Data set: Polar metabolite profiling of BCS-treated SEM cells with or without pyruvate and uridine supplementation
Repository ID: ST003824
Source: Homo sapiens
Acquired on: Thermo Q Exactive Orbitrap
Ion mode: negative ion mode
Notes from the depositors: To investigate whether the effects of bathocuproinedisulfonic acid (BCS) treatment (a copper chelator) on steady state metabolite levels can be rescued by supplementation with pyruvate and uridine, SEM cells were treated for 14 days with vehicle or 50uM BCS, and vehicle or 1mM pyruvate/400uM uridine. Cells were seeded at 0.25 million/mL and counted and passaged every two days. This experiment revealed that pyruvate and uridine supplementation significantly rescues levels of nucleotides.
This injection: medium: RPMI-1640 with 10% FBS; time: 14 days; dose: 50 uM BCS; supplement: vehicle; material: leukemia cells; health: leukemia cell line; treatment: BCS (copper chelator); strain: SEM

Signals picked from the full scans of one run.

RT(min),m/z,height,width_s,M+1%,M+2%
5.86,103.040,2.2e5,10,-,-
5.86,321.001,2.2e5,22,-,-
5.86,144.030,2.0e5,27,-,-
5.86,460.901,1.8e5,30,-,-
5.86,261.061,1.0e5,6,-,-
5.86,337.021,9.6e4,6,-,-
5.88,112.988,9.4e5,7,-,-
5.88,106.996,4.5e5,7,-,-
5.88,227.202,3.3e5,9,-,-
5.88,201.981,1.5e5,7,-,-
5.88,225.034,1.4e5,8,-,-
5.88,135.945,1.1e5,6,-,-
5.88,257.867,1.0e5,6,-,-
5.88,275.995,1.0e5,7,-,-
5.88,235.170,9.3e4,9,-,-
5.88,627.949,7.8e4,10,-,-
5.88,146.046,7.7e4,6,-,-
5.90,311.169,2.2e5,55,-,-
5.90,394.746,1.9e5,7,-,-
5.90,626.956,1.1e5,10,-,-
5.91,264.160,1.9e5,27,-,-
5.91,259.970,1.3e5,6,-,-
5.91,277.944,1.1e5,18,-,-
5.93,584.976,2.1e5,22,-,-
5.93,135.971,1.3e5,13,-,-
5.96,230.990,1.0e6,3,-,-
5.96,139.023,6.0e5,46,10,-
5.96,761.971,4.6e5,30,-,-
5.96,239.060,2.7e5,36,-,-
5.96,197.977,2.5e5,24,-,-
5.96,94.996,2.4e5,7,-,-
5.96,244.974,2.4e5,3,-,-
5.96,382.984,2.1e5,9,-,-
5.96,242.176,1.7e5,3,-,-
5.96,198.986,1.7e5,52,-,-
5.96,423.059,1.3e5,7,-,-
5.96,307.046,1.2e5,9,-,-
5.96,122.007,9.6e4,9,-,-
5.96,153.947,8.8e4,6,-,-
5.96,275.038,8.0e4,7,-,-
5.96,152.035,7.9e4,7,-,-
5.98,102.020,1.2e6,10,-,-
5.98,131.091,3.3e5,19,-,-
5.98,201.982,1.2e5,10,-,-
5.98,248.002,8.1e4,13,-,-
6.00,377.054,6.3e4,8,-,-
6.00,84.332,2.5e5,9,-,-
6.00,118.014,1.8e5,19,-,-
6.00,274.997,1.8e5,9,-,-
6.00,185.155,1.3e5,9,-,-
6.00,241.020,9.3e4,4,-,-
6.00,407.028,9.1e4,18,-,-
6.02,373.022,2.6e5,12,-,-
6.03,83.014,6.9e5,25,-,-
6.03,234.034,3.7e5,29,-,-
6.03,415.010,1.8e5,15,-,-
6.03,744.988,1.6e5,15,-,-
6.03,88.988,1.5e5,40,-,-
6.03,137.024,1.2e5,6,-,-
6.03,136.101,1.1e5,13,-,-
6.03,201.113,1.1e5,30,-,-
6.03,291.008,9.5e4,6,-,-
6.03,372.026,8.6e4,12,-,-
6.03,157.051,8.5e4,6,-,-
6.03,417.949,7.7e4,12,-,-
6.03,275.132,7.2e4,15,-,-
6.05,348.029,2.6e5,17,-,-
6.05,208.986,1.9e5,24,-,-
6.05,80.780,1.5e5,9,-,-
6.05,321.046,1.5e5,22,-,-
6.05,277.144,1.3e5,19,-,-
6.05,172.025,1.1e5,12,-,-
6.05,322.981,1.1e5,6,-,-
6.05,198.061,9.0e4,13,-,-
6.05,127.076,8.9e4,12,-,-
6.05,175.013,8.9e4,10,-,-
6.05,95.980,7.8e4,10,-,-
6.05,381.078,7.2e4,6,-,-
6.05,326.189,6.9e4,10,-,-
6.07,228.993,1.3e5,18,-,-
6.08,390.036,1.0e6,22,-,-
6.08,165.041,9.6e5,46,-,-
6.08,87.009,9.4e5,15,-,-
6.08,71.014,5.0e5,28,-,-
6.08,364.052,4.3e5,17,-,-
6.08,108.003,2.8e5,7,-,-
6.08,144.002,2.7e5,9,-,-
6.08,73.029,2.2e5,31,-,-
6.08,219.015,2.0e5,22,-,-
6.08,410.047,1.6e5,24,-,-
6.08,539.011,1.4e5,27,-,-
6.08,418.044,1.0e5,14,-,-
6.08,265.148,8.9e4,19,-,-
6.08,261.150,8.6e4,13,-,-
6.08,155.071,8.4e4,9,-,-
6.08,84.009,8.3e4,9,-,-
6.08,290.040,7.8e4,6,-,-
6.08,503.195,7.5e4,7,-,-
6.08,135.945,7.3e4,7,-,-
6.08,245.037,7.1e4,12,-,-
